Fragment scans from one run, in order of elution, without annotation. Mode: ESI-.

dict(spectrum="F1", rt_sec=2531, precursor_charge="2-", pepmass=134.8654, masses=np.array([134.865,61.689]), heights=np.array([1000,6]))

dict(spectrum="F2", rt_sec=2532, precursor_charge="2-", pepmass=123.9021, masses=np.array([123.902]), heights=np.array([1000]))

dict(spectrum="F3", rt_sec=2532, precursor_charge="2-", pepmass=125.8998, masses=np.array([125.900]), heights=np.array([1000]))

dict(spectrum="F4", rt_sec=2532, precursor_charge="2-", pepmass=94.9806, masses=np.array([94.981,76.970]), heights=np.array([544,1000]))

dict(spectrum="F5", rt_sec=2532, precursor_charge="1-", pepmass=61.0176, masses=np.array([61.018,60.993]), heights=np.array([1000,13]))

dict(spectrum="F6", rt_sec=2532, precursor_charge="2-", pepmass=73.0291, masses=np.array([77.565,73.029,69.477,64.482,64.396,62.320,60.926,59.776,53.385,50.760]), heights=np.array([9,1000,8,8,8,9,8,9,8,8]))

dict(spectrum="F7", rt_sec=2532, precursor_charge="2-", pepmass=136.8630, masses=np.array([136.863,94.981,93.034,92.977,76.970,59.013]), heights=np.array([1000,48,6,53,7,57]))

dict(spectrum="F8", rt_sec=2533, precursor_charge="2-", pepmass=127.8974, masses=np.array([140.060,127.897,108.884,108.755,95.965,93.706,86.469,86.024,83.738,59.077]), heights=np.array([14,1000,12,12,13,11,13,86,13,12]))

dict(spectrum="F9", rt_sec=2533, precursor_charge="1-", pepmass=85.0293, masses=np.array([85.029,82.944]), heights=np.array([1000,70]))

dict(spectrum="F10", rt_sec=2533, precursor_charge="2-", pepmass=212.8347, masses=np.array([212.835,123.902,114.936]), heights=np.array([136,318,1000]))

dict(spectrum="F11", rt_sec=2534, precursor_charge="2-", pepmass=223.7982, masses=np.array([223.798,126.056,125.900,123.902]), heights=np.array([260,50,854,1000]))

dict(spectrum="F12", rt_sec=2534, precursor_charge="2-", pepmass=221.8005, masses=np.array([221.800,123.902]), heights=np.array([125,1000]))

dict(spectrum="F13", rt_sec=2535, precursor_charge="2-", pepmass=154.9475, masses=np.array([172.958,154.947,139.892,136.937,127.522,113.061,96.970,76.970,68.623,59.013]), heights=np.array([71,1000,8,12,8,9,29,9,8,8]))

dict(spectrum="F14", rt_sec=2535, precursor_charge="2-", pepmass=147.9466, masses=np.array([147.947,103.957]), heights=np.array([44,1000]))

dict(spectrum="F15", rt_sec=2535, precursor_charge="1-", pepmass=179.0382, masses=np.array([121.030,102.008,96.970,59.013,51.918]), heights=np.array([585,454,1000,746,343]))

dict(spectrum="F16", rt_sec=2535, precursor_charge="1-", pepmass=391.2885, masses=np.array([59.013]), heights=np.array([1000]))

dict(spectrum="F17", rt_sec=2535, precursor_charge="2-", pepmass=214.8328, masses=np.array([214.833,126.056,125.900,123.902,116.935,114.936]), heights=np.array([178,59,269,179,632,1000]))

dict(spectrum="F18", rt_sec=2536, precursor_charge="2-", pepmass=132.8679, masses=np.array([132.930,132.868]), heights=np.array([6,1000]))

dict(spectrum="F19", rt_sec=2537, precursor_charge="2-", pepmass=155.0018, masses=np.array([172.958,139.892,131.370,112.646,96.970,80.216,68.034,66.169,64.844,59.013]), heights=np.array([1000,195,98,87,126,90,91,90,88,183]))

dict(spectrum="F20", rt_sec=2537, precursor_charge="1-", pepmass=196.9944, masses=np.array([196.994,178.984,154.948,126.056]), heights=np.array([256,1000,158,74]))

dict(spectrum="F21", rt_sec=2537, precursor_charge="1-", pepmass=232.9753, masses=np.array([214.914,188.986,134.865,132.868,59.013]), heights=np.array([368,46,79,44,1000]))

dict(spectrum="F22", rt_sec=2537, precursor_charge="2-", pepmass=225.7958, masses=np.array([225.796,127.897,125.900,123.902]), heights=np.array([253,302,1000,300]))

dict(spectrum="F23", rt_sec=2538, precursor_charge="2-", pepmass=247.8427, masses=np.array([203.853,149.945,147.946,125.900,123.902,105.955,103.957]), heights=np.array([205,78,45,1000,671,47,46]))

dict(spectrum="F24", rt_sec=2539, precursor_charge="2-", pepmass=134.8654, masses=np.array([134.865,61.689]), heights=np.array([1000,5]))

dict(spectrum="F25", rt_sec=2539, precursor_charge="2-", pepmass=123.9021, masses=np.array([123.902]), heights=np.array([1000]))

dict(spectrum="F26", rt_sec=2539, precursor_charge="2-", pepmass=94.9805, masses=np.array([94.981,76.970]), heights=np.array([567,1000]))

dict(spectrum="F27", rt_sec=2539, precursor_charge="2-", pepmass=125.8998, masses=np.array([125.900]), heights=np.array([1000]))

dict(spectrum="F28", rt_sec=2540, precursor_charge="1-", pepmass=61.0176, masses=np.array([61.018,60.993]), heights=np.array([1000,14]))

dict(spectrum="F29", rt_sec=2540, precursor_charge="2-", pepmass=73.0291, masses=np.array([81.632,73.029,71.496,67.798,60.224,55.076,54.498,53.968,53.915,51.213]), heights=np.array([8,1000,8,9,8,7,7,7,7,7]))

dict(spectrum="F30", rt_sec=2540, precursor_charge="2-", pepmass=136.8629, masses=np.array([154.947,136.863,94.981,93.034,92.977,76.970,59.013]), heights=np.array([6,1000,39,6,55,9,52]))

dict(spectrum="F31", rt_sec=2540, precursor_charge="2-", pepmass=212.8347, masses=np.array([212.835,123.902,114.936]), heights=np.array([110,298,1000]))

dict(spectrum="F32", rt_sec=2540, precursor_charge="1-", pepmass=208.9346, masses=np.array([166.911,164.931,154.947,150.967,117.125,100.091,96.125,72.100,62.015]), heights=np.array([1000,630,435,417,398,364,343,345,316]))

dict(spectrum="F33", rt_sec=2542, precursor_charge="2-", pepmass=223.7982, masses=np.array([223.798,125.900,123.902]), heights=np.array([251,939,1000]))

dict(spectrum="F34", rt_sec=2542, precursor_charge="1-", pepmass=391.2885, masses=np.array([59.013]), heights=np.array([1000]))

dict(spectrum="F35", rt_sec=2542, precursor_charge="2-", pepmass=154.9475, masses=np.array([172.958,161.452,154.947,139.892,113.061,110.805,96.969,82.932,76.970,59.013]), heights=np.array([72,7,1000,10,12,7,18,7,8,14]))

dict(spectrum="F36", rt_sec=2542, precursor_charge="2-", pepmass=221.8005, masses=np.array([221.800,123.902]), heights=np.array([138,1000]))

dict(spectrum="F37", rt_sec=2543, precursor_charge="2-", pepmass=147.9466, masses=np.array([147.947,103.957]), heights=np.array([65,1000]))

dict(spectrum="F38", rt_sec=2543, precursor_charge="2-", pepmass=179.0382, masses=np.array([174.107,150.485,143.206,139.740,135.046,128.628,101.714,96.970,96.952,59.013]), heights=np.array([564,517,496,586,622,550,555,1000,511,716]))

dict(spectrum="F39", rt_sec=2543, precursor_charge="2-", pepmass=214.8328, masses=np.array([214.833,125.900,123.902,116.934,114.936]), heights=np.array([222,305,181,646,1000]))

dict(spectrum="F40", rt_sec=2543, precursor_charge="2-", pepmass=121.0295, masses=np.array([121.030,93.034,84.601,78.967,73.584,69.479,61.607,58.575,56.908,56.290]), heights=np.array([1000,101,22,126,20,20,19,20,20,23]))

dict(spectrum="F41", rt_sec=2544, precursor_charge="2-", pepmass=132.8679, masses=np.array([132.929,132.868]), heights=np.array([8,1000]))

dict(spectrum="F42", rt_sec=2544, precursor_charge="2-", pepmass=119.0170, masses=np.array([137.028,119.017,117.001,101.006,94.981,76.970,60.975]), heights=np.array([22,1000,27,48,157,403,31]))

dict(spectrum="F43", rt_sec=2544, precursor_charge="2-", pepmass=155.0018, masses=np.array([172.958,169.227,152.113,139.892,120.672,101.216,98.872,96.969,89.157,59.013]), heights=np.array([1000,134,138,275,134,137,134,208,143,161]))

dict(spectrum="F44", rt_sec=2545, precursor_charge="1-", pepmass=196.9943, masses=np.array([196.994,178.984,154.947,126.056]), heights=np.array([236,1000,171,78]))

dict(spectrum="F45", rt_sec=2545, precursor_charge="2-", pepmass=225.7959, masses=np.array([225.796,127.897,125.900,123.902]), heights=np.array([274,300,1000,273]))

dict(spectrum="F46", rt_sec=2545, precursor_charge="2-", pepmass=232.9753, masses=np.array([214.914,188.986,134.865,132.868,59.013]), heights=np.array([466,56,75,101,1000]))

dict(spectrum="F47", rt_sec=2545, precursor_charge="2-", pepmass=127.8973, masses=np.array([131.559,127.897,98.014,95.581,86.025,81.611,80.032,64.565,58.029,55.791]), heights=np.array([16,1000,15,15,79,13,16,13,30,13]))

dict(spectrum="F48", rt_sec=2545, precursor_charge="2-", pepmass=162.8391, masses=np.array([177.565,162.839,150.324,147.893,129.743,119.050,109.154,103.446,70.595,62.079]), heights=np.array([17,1000,17,19,16,25,16,16,17,17]))

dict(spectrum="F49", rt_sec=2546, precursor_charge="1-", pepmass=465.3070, masses=np.array([405.286,59.013]), heights=np.array([192,1000]))

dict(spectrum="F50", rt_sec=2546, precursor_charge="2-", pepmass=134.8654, masses=np.array([135.045,134.865]), heights=np.array([8,1000]))

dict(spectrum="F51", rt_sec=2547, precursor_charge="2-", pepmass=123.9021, masses=np.array([123.902]), heights=np.array([1000]))

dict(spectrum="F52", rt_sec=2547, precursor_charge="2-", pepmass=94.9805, masses=np.array([94.981,76.970]), heights=np.array([571,1000]))

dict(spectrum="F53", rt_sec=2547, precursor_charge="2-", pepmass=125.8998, masses=np.array([125.900]), heights=np.array([1000]))

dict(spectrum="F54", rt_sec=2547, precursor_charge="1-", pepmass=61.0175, masses=np.array([61.018,60.993]), heights=np.array([1000,18]))

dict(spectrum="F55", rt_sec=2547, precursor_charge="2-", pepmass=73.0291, masses=np.array([73.029,63.137,56.781,55.639,54.052,51.109]), heights=np.array([1000,9,8,7,8,8]))

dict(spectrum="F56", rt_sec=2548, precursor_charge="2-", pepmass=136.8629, masses=np.array([136.863,94.981,93.034,92.977,78.959,76.970,59.013]), heights=np.array([1000,50,8,61,7,5,51]))

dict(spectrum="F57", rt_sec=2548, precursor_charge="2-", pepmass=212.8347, masses=np.array([212.834,123.902,114.936]), heights=np.array([109,325,1000]))

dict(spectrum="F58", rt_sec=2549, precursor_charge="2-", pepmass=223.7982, masses=np.array([223.798,125.900,123.902]), heights=np.array([292,846,1000]))

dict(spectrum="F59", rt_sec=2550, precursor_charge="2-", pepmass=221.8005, masses=np.array([221.801,123.902]), heights=np.array([141,1000]))

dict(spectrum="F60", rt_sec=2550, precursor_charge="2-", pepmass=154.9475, masses=np.array([172.958,168.150,154.947,139.892,136.936,127.254,113.192,91.450,76.970,59.013]), heights=np.array([52,8,1000,13,9,9,8,8,11,8]))

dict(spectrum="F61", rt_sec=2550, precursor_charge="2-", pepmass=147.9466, masses=np.array([103.957]), heights=np.array([1000]))

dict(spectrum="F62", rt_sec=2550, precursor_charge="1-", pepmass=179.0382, masses=np.array([135.045,103.927,96.970,74.016,73.968,72.891,67.085]), heights=np.array([461,212,1000,207,178,188,191]))

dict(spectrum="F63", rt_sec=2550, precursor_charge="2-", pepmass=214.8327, masses=np.array([214.833,125.900,123.902,116.934,114.936]), heights=np.array([161,271,147,542,1000]))

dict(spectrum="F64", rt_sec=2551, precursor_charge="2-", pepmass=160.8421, masses=np.array([160.842,145.891,135.313,125.900,122.229,116.918,114.612,98.440,80.965,67.128]), heights=np.array([1000,77,18,30,20,39,17,18,26,17]))

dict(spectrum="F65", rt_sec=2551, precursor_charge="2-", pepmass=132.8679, masses=np.array([132.929,132.868]), heights=np.array([11,1000]))

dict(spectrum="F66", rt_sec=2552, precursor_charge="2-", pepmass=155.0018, masses=np.array([172.958,165.316,153.002,146.335,139.892,111.731,96.970,71.044,59.013,57.975]), heights=np.array([1000,110,103,109,147,101,140,106,276,125]))

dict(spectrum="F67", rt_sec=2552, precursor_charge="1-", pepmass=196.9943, masses=np.array([196.994,178.984,154.947,126.056]), heights=np.array([200,1000,163,79]))

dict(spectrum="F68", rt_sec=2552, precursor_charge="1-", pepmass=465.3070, masses=np.array([405.286,59.013]), heights=np.array([192,1000]))

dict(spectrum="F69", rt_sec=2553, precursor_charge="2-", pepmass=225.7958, masses=np.array([225.796,127.897,125.900,123.902]), heights=np.array([232,310,1000,277]))

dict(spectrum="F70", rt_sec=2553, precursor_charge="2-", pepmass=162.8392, masses=np.array([182.386,162.839,133.604,122.229,121.731,119.050,112.225,94.348,88.841,84.448]), heights=np.array([14,1000,13,13,13,52,12,12,13,13]))

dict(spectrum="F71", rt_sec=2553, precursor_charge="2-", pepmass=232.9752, masses=np.array([214.914,188.985,134.865,132.868,59.013]), heights=np.array([632,64,168,137,1000]))

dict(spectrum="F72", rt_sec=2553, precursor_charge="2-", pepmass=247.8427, masses=np.array([203.853,149.945,147.947,125.900,123.902,103.957]), heights=np.array([289,86,113,1000,712,101]))

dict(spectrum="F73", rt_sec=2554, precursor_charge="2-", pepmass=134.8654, masses=np.array([135.045,134.865]), heights=np.array([8,1000]))

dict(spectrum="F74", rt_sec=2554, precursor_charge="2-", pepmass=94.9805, masses=np.array([94.981,76.970]), heights=np.array([535,1000]))

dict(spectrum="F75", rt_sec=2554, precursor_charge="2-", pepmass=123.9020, masses=np.array([123.902]), heights=np.array([1000]))

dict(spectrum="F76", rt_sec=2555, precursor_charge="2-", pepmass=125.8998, masses=np.array([125.929,125.900]), heights=np.array([5,1000]))

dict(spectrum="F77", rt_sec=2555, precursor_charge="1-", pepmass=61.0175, masses=np.array([61.018,60.993]), heights=np.array([1000,15]))

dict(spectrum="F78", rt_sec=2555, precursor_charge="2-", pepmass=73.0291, masses=np.array([79.444,73.029,71.413,65.139,64.616,63.666,57.989,56.463,55.779]), heights=np.array([7,1000,10,7,8,7,7,8,9]))

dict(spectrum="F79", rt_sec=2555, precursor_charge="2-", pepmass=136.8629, masses=np.array([136.863,94.981,93.034,92.977,76.970,59.013]), heights=np.array([1000,52,15,63,9,55]))

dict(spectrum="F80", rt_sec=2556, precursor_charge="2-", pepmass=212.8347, masses=np.array([212.835,123.902,114.936]), heights=np.array([118,337,1000]))

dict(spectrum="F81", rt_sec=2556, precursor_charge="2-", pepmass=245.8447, masses=np.array([201.855,147.947,123.902,103.957]), heights=np.array([138,83,1000,76]))

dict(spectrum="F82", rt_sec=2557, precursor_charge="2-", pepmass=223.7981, masses=np.array([223.798,125.900,123.902]), heights=np.array([276,891,1000]))

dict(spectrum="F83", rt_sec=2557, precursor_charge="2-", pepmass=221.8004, masses=np.array([221.800,123.902]), heights=np.array([133,1000]))

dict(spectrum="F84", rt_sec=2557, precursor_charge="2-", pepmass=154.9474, masses=np.array([172.958,169.329,154.947,149.410,142.507,139.892,131.607,104.980,96.970,68.102]), heights=np.array([73,7,1000,8,8,17,9,9,16,9]))

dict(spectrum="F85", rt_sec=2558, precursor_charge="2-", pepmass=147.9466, masses=np.array([103.957]), heights=np.array([1000]))

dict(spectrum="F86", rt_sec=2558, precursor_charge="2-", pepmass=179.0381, masses=np.array([183.924,175.209,155.448,139.576,139.267,135.045,101.151,87.667,87.361,75.585]), heights=np.array([578,653,772,663,672,1000,670,638,736,615]))

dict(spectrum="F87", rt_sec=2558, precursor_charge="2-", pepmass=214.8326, masses=np.array([214.833,125.900,123.902,116.935,114.936]), heights=np.array([179,312,219,676,1000]))

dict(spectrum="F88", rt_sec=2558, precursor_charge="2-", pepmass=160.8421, masses=np.array([160.842,145.891,134.073,125.900,123.902,123.674,120.483,116.918,98.743,85.359]), heights=np.array([1000,50,11,17,13,12,12,27,11,12]))

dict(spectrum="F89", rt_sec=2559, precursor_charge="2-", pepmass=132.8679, masses=np.array([132.930,132.868]), heights=np.array([10,1000]))

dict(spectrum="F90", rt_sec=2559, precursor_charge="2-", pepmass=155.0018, masses=np.array([172.958,160.425,139.892,120.989,111.976,98.037,96.969,90.221,79.990,59.013]), heights=np.array([1000,142,174,152,152,140,222,138,142,272]))

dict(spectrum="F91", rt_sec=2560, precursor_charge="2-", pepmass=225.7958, masses=np.array([225.796,127.897,125.900,123.902]), heights=np.array([219,304,1000,239]))

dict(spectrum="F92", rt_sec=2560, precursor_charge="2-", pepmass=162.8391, masses=np.array([180.219,162.839,150.434,150.084,147.893,132.009,125.900,119.050,87.354,53.132]), heights=np.array([14,1000,13,14,13,13,15,19,14,14]))

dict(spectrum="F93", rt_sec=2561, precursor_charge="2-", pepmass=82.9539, masses=np.array([82.954,66.959]), heights=np.array([1000,57]))

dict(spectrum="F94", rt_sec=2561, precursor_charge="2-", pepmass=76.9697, masses=np.array([94.981,76.970,59.967]), heights=np.array([318,1000,35]))

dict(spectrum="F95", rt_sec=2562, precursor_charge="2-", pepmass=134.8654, masses=np.array([135.045,134.865]), heights=np.array([9,1000]))

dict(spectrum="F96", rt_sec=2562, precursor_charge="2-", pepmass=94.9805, masses=np.array([94.981,76.970]), heights=np.array([553,1000]))

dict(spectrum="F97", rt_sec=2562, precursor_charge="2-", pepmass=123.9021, masses=np.array([123.902]), heights=np.array([1000]))

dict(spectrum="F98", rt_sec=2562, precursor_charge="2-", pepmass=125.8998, masses=np.array([126.056,125.929,125.900]), heights=np.array([5,6,1000]))

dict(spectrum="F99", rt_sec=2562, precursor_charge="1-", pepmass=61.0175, masses=np.array([61.018,60.993]), heights=np.array([1000,19]))

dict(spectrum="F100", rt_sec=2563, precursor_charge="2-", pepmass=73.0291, masses=np.array([81.159,80.597,79.305,78.226,73.029,67.392,64.374]), heights=np.array([9,9,8,8,1000,10,8]))

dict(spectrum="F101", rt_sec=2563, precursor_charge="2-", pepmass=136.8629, masses=np.array([154.948,136.863,94.981,93.034,92.977,76.970,59.013]), heights=np.array([6,1000,50,16,70,9,61]))

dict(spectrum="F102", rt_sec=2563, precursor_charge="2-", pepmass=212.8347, masses=np.array([212.835,123.902,114.936]), heights=np.array([149,340,1000]))

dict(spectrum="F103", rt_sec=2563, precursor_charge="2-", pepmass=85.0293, masses=np.array([89.153,85.029,79.952,79.406,68.956,67.057,58.375,56.155,55.258,53.816]), heights=np.array([98,1000,107,99,151,99,91,87,92,95]))

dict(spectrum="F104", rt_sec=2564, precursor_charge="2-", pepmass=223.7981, masses=np.array([223.798,126.056,125.900,123.902]), heights=np.array([272,44,801,1000]))

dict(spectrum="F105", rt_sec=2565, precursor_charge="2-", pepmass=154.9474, masses=np.array([172.958,154.947,139.892,136.937,133.880,127.633,105.409,97.695,96.969,59.013]), heights=np.array([76,1000,15,10,11,10,10,11,11,50]))

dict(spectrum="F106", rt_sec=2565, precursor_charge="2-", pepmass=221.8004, masses=np.array([221.801,180.151,123.902]), heights=np.array([120,45,1000]))

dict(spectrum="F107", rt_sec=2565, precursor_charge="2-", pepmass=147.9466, masses=np.array([103.957]), heights=np.array([1000]))

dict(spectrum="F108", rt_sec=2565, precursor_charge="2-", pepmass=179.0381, masses=np.array([174.016,166.701,144.258,135.045,132.352,116.596,104.759,97.437,96.978,96.970]), heights=np.array([874,866,801,967,780,858,775,876,864,1000]))

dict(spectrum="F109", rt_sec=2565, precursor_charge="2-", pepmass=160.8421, masses=np.array([164.624,160.842,145.891,143.931,125.900,123.902,116.918,80.965,79.957,79.643]), heights=np.array([15,1000,78,13,65,26,34,14,22,14]))

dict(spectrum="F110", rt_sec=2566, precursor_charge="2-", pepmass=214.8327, masses=np.array([214.833,126.056,125.900,123.902,116.934,114.936]), heights=np.array([151,76,247,182,686,1000]))

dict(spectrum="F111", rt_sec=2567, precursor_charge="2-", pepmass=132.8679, masses=np.array([132.868,63.608]), heights=np.array([1000,7]))

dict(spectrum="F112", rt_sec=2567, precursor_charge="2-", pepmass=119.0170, masses=np.array([137.028,119.017,117.001,101.006,94.981,76.970,60.975]), heights=np.array([21,1000,30,47,147,432,32]))

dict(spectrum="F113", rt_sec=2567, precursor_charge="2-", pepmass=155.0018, masses=np.array([172.958,149.209,148.627,144.040,140.856,139.892,137.352,67.758,59.013,57.975]), heights=np.array([1000,175,162,159,174,252,151,145,196,226]))

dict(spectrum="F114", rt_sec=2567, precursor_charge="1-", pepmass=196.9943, masses=np.array([196.994,178.984,154.947,126.056]), heights=np.array([217,1000,121,86]))

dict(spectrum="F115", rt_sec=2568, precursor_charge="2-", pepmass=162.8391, masses=np.array([162.839,134.144,119.050,114.338,86.353,74.196,74.131,69.651,66.001,51.911]), heights=np.array([1000,10,18,11,10,10,10,10,10,10]))

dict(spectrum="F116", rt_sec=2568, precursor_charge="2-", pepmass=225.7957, masses=np.array([225.796,127.897,125.900,123.902]), heights=np.array([234,305,1000,269]))

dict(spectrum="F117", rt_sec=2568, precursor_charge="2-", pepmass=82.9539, masses=np.array([82.954,66.959]), heights=np.array([1000,67]))

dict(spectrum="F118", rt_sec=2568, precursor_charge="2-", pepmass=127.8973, masses=np.array([127.897,98.380,91.482,86.024,79.242,76.131,75.853,58.029,53.632,50.455]), heights=np.array([1000,15,13,99,14,14,14,15,15,15]))

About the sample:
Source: Mus musculus
MS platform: Thermo Exactive Plus Orbitrap
Preparation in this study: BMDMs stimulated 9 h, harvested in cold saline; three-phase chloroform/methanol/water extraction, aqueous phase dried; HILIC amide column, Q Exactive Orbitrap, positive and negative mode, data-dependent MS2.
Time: 9 h
Treatment: cystine starvation plus LPS
Material: bone marrow-derived macrophages
Genotype: wild type
Method: HILIC, negative mode
Study: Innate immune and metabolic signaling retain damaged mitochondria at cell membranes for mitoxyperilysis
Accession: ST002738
